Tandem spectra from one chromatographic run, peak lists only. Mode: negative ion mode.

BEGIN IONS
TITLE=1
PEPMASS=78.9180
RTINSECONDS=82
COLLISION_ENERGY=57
78.918 100
END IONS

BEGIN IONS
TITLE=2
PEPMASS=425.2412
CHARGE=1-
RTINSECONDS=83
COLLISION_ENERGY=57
60.067 16
135.102 15
213.124 32
425.243 100
END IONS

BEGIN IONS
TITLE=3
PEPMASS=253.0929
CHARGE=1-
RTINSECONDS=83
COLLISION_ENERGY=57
78.918 36
80.916 95
172.990 100
END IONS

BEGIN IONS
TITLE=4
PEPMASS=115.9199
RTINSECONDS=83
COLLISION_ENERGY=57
93.595 7
99.925 69
114.235 9
115.920 100
END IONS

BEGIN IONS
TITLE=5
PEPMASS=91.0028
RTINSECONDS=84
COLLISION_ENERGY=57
88.959 100
END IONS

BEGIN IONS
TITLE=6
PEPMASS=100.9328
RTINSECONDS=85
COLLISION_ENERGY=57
63.069 49
64.364 50
65.626 53
75.609 49
100.933 100
END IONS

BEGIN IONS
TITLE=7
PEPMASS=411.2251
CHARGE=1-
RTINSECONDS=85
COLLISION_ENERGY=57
96.994 30
137.888 29
172.061 33
243.159 34
363.857 28
411.225 100
END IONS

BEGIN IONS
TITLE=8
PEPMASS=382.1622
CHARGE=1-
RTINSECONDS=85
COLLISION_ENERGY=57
60.005 48
65.792 44
156.065 100
208.653 52
366.029 54
END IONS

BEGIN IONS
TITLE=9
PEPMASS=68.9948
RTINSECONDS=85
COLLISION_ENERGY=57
68.995 100
69.113 6
END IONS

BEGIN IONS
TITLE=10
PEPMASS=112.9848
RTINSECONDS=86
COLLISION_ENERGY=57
68.995 100
112.985 5
END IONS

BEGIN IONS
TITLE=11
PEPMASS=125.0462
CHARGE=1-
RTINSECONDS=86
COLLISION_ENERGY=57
79.897 17
82.040 28
84.001 27
125.046 100
END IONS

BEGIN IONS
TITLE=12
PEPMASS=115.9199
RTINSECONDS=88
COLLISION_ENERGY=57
99.925 70
111.009 7
115.920 100
END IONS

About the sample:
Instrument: Thermo Q Exactive HF hybrid Orbitrap
Run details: run type: medium control; treatment: Acebutololhydrochloride; material: bacterial growth medium; medium: Brain Heart Infusion; dose: 20 µM; chromatography: HILIC; ACQUITY UPLC BEH Amide (150 x 2.1mm,1.7um)
Study: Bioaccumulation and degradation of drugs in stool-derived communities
